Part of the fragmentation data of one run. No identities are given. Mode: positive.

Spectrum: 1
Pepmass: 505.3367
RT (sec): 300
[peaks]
105.034 [0.026]
123.080 [0.023]
125.095 [0.031]
147.078 [0.019]
153.092 [0.019]
163.080 [0.023]
181.124 [0.022]
227.131 [0.043]
233.078 [0.044]
245.145 [0.035]
247.090 [0.027]
261.116 [0.040]
267.160 [0.030]
285.107 [0.028]
295.153 [0.035]
334.241 [0.019]
468.299 [0.019]
502.290 [0.019]
502.320 [0.023]
503.263 [0.052]
503.307 [0.108]
505.335 [1.000]

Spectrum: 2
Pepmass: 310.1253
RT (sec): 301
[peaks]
71.012 [0.087]
100.021 [0.093]
116.016 [0.241]
118.032 [0.216]
166.957 [1.000]
167.959 [0.042]
168.954 [0.035]
184.967 [0.080]

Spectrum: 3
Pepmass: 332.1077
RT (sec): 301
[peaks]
105.033 [0.231]
140.014 [0.166]
149.060 [1.000]
150.063 [0.103]
177.029 [0.118]
332.109 [0.031]

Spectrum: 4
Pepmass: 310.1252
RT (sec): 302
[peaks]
71.012 [0.157]
100.021 [0.139]
116.016 [0.368]
118.031 [0.233]
153.055 [0.032]
166.957 [1.000]
167.960 [0.046]
168.954 [0.050]
184.967 [0.088]

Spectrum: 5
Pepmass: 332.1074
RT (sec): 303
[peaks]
105.033 [0.243]
140.014 [0.135]
149.060 [1.000]
150.063 [0.101]
177.030 [0.075]

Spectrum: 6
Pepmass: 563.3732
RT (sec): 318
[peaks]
109.062 [0.006]
125.097 [0.005]
149.060 [0.007]
159.115 [0.007]
163.078 [0.007]
165.090 [0.005]
189.117 [0.008]
201.128 [0.006]
227.127 [0.016]
251.126 [0.005]
261.112 [0.006]
319.185 [0.005]
323.181 [0.006]
337.102 [0.007]
353.099 [0.023]
447.274 [0.008]
505.313 [0.009]
560.339 [0.010]
561.180 [0.006]
561.339 [0.063]
563.375 [1.000]

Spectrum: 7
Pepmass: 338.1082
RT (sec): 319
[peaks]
85.027 [0.528]
95.045 [0.353]
95.086 [0.409]
105.033 [0.290]
107.085 [0.457]
110.060 [0.424]
121.065 [0.248]
123.077 [0.263]
133.102 [0.217]
149.057 [0.240]
149.096 [0.293]
157.102 [0.212]
163.075 [0.237]
166.123 [0.285]
197.011 [0.290]
215.025 [0.300]
224.200 [0.300]
285.063 [0.230]
292.230 [0.227]
335.221 [0.358]
336.217 [0.740]
338.110 [1.000]

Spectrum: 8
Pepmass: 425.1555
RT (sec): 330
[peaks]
93.067 [0.055]
105.032 [0.043]
121.064 [0.037]
123.115 [0.035]
125.096 [0.056]
127.112 [0.040]
133.063 [0.041]
133.101 [0.034]
145.101 [0.036]
147.115 [0.037]
149.060 [0.128]
152.995 [0.048]
157.101 [0.050]
159.116 [0.040]
163.076 [0.048]
171.139 [0.054]
180.990 [0.116]
215.021 [0.057]
233.075 [0.043]
286.200 [0.037]
382.335 [0.148]
425.155 [1.000]

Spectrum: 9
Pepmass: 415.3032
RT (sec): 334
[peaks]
95.084 [0.018]
105.035 [0.046]
105.070 [0.023]
107.084 [0.039]
109.099 [0.030]
119.085 [0.019]
121.064 [0.029]
125.095 [0.031]
133.098 [0.017]
141.092 [0.020]
149.061 [0.044]
159.122 [0.020]
187.149 [0.020]
217.081 [0.023]
229.141 [0.020]
350.313 [0.022]
368.312 [0.108]
369.323 [0.030]
413.185 [0.020]
413.227 [0.017]
413.290 [0.038]
415.302 [1.000]

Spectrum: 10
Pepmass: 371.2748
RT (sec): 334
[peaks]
67.052 [0.048]
93.068 [0.062]
105.032 [0.103]
107.081 [0.045]
121.064 [0.055]
121.100 [0.074]
125.094 [0.069]
127.110 [0.078]
135.116 [0.056]
149.060 [0.187]
149.132 [0.049]
151.113 [0.067]
155.108 [0.068]
187.146 [0.058]
197.014 [0.045]
213.078 [0.046]
224.128 [0.050]
325.069 [0.047]
343.080 [0.267]
355.265 [0.091]
369.261 [0.087]
371.277 [1.000]

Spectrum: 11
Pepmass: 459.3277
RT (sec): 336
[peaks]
89.057 [0.017]
105.031 [0.023]
121.062 [0.021]
127.110 [0.021]
135.114 [0.018]
145.101 [0.026]
147.115 [0.020]
149.061 [0.031]
149.097 [0.019]
163.075 [0.024]
173.137 [0.016]
233.075 [0.019]
280.260 [0.031]
285.065 [0.027]
320.189 [0.016]
426.256 [0.017]
441.322 [0.018]
456.312 [0.017]
457.208 [0.021]
457.256 [0.048]
457.301 [0.041]
459.327 [1.000]

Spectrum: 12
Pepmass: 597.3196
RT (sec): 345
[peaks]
97.099 [0.026]
125.094 [0.032]
133.086 [0.016]
149.059 [0.031]
183.097 [0.023]
211.094 [0.063]
227.126 [0.046]
245.139 [0.014]
283.153 [0.017]
337.103 [0.021]
369.197 [0.016]
371.208 [0.013]
387.235 [0.031]
409.218 [0.205]
410.221 [0.056]
415.239 [0.018]
437.214 [0.069]
438.214 [0.014]
594.338 [0.026]
594.382 [0.020]
595.343 [0.194]
597.320 [1.000]

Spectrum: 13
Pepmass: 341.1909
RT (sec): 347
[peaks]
85.026 [0.098]
95.083 [0.041]
105.031 [1.000]
106.034 [0.054]
109.100 [0.032]
121.063 [0.042]
135.115 [0.037]
147.117 [0.037]
149.059 [0.054]
149.135 [0.034]
163.074 [0.950]
164.077 [0.088]
280.262 [0.064]
339.230 [0.031]
341.193 [0.107]

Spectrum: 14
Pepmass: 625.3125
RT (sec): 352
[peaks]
475.990 [0.030]
477.985 [0.047]
540.002 [0.111]
558.011 [0.041]
622.023 [1.000]
623.026 [0.271]
625.314 [0.074]

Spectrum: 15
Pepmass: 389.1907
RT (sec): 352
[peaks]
105.031 [0.161]
107.082 [0.043]
109.102 [0.037]
125.094 [0.043]
136.075 [0.044]
147.114 [0.064]
149.022 [0.082]
149.098 [0.055]
153.091 [0.041]
155.073 [0.064]
160.990 [0.050]
163.075 [0.085]
179.002 [0.043]
189.111 [0.048]
207.062 [0.059]
215.024 [0.042]
215.092 [0.055]
233.077 [0.199]
387.173 [0.065]
387.216 [0.042]
387.259 [0.045]
389.191 [1.000]

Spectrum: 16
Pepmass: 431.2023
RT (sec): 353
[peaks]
105.032 [0.116]
107.085 [0.063]
133.064 [0.165]
135.079 [0.063]
145.063 [0.253]
146.066 [0.053]
149.059 [0.462]
150.060 [0.054]
163.074 [0.072]
176.081 [0.053]
221.116 [0.930]
222.119 [0.173]
239.126 [0.187]
240.129 [0.054]
257.137 [0.120]
265.142 [1.000]
266.145 [0.187]
307.145 [0.059]
343.153 [0.081]
429.185 [0.185]
429.275 [0.047]
429.312 [0.099]

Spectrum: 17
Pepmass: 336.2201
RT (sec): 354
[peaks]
89.022 [0.502]
93.070 [0.257]
105.032 [0.639]
105.068 [0.208]
149.058 [1.000]
151.069 [0.201]
157.100 [0.213]
179.002 [0.281]
185.096 [0.211]
197.009 [0.194]
214.995 [0.184]
215.023 [0.557]
229.073 [0.232]
231.090 [0.218]
247.082 [0.213]
267.048 [0.240]
294.244 [0.283]
336.222 [0.710]

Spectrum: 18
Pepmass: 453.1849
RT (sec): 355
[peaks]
105.034 [0.036]
121.096 [0.047]
125.096 [0.049]
135.116 [0.060]
137.095 [0.050]
140.067 [0.040]
149.059 [0.061]
153.091 [0.035]
161.129 [0.042]
163.078 [0.075]
163.110 [0.038]
239.139 [0.039]
273.102 [0.038]
275.198 [0.042]
357.276 [0.154]
358.280 [0.052]
431.239 [0.068]
449.250 [0.096]
450.252 [0.075]
451.258 [0.068]
451.332 [0.049]
453.184 [1.000]

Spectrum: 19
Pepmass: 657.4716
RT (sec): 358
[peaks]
117.090 [0.312]
153.090 [0.088]
165.091 [0.177]
175.130 [0.188]
227.125 [0.197]
247.085 [0.106]
275.201 [0.078]
338.108 [0.080]
341.127 [0.086]
341.191 [0.197]
351.185 [0.135]
357.277 [1.000]
358.278 [0.211]
369.193 [0.316]
370.199 [0.091]
371.206 [0.133]
387.203 [0.083]
397.223 [0.081]
469.238 [0.095]
617.335 [0.079]
619.214 [0.082]
654.382 [0.081]

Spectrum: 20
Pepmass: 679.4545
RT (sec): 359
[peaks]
335.214 [0.033]
337.102 [0.452]
338.107 [0.119]
363.118 [0.093]
365.134 [1.000]
365.227 [0.035]
366.139 [0.191]
367.141 [0.040]
367.207 [0.032]
415.280 [0.040]
677.432 [0.048]
679.454 [0.978]

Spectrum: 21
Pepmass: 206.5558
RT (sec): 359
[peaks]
77.036 [0.211]
95.047 [0.255]
105.032 [1.000]
106.037 [0.095]
150.983 [0.115]
160.989 [0.202]
179.000 [0.362]
197.011 [0.822]
198.014 [0.061]

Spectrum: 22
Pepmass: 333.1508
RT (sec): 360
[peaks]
105.032 [0.295]
149.058 [1.000]
150.062 [0.110]
197.011 [0.044]
215.021 [0.063]

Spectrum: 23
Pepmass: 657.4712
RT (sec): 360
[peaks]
149.058 [0.060]
189.112 [0.035]
227.126 [0.042]
337.102 [0.551]
338.106 [0.973]
339.109 [1.000]
340.111 [0.602]
341.115 [0.077]

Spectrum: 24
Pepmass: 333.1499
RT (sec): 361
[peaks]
105.032 [0.290]
149.058 [1.000]
150.062 [0.112]
215.021 [0.032]

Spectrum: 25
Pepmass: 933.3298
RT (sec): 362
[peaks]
469.043 [0.077]
619.218 [1.000]
620.221 [0.349]
621.220 [0.106]
637.229 [0.104]
638.232 [0.041]

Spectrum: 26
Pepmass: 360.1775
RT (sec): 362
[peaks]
105.032 [0.278]
149.058 [1.000]
150.062 [0.115]

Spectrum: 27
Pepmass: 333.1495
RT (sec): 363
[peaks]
105.031 [0.303]
149.058 [1.000]
150.061 [0.112]
197.010 [0.036]
215.021 [0.045]

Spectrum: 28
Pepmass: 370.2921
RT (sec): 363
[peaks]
85.026 [0.924]
86.029 [0.031]
97.063 [0.036]
105.032 [0.215]
107.083 [0.037]
109.101 [0.062]
121.100 [0.067]
135.115 [0.072]
144.100 [0.146]
145.100 [0.038]
149.058 [1.000]
191.179 [0.059]
209.189 [0.069]
311.221 [0.179]
312.220 [0.033]
370.293 [0.519]

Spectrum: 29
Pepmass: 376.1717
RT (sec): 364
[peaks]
105.031 [0.204]
149.058 [1.000]
150.061 [0.105]

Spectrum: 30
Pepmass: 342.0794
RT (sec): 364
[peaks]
77.036 [0.032]
95.046 [0.056]
105.032 [1.000]
106.035 [0.102]
149.058 [0.654]
150.062 [0.044]
150.983 [0.173]
163.074 [0.208]
168.994 [0.068]
176.999 [0.038]
194.972 [0.039]
195.010 [0.084]
212.982 [0.149]
230.991 [0.053]
238.998 [0.223]
265.010 [0.072]
283.025 [0.163]
284.027 [0.034]

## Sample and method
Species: Homo sapiens
MS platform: maXis
Preparation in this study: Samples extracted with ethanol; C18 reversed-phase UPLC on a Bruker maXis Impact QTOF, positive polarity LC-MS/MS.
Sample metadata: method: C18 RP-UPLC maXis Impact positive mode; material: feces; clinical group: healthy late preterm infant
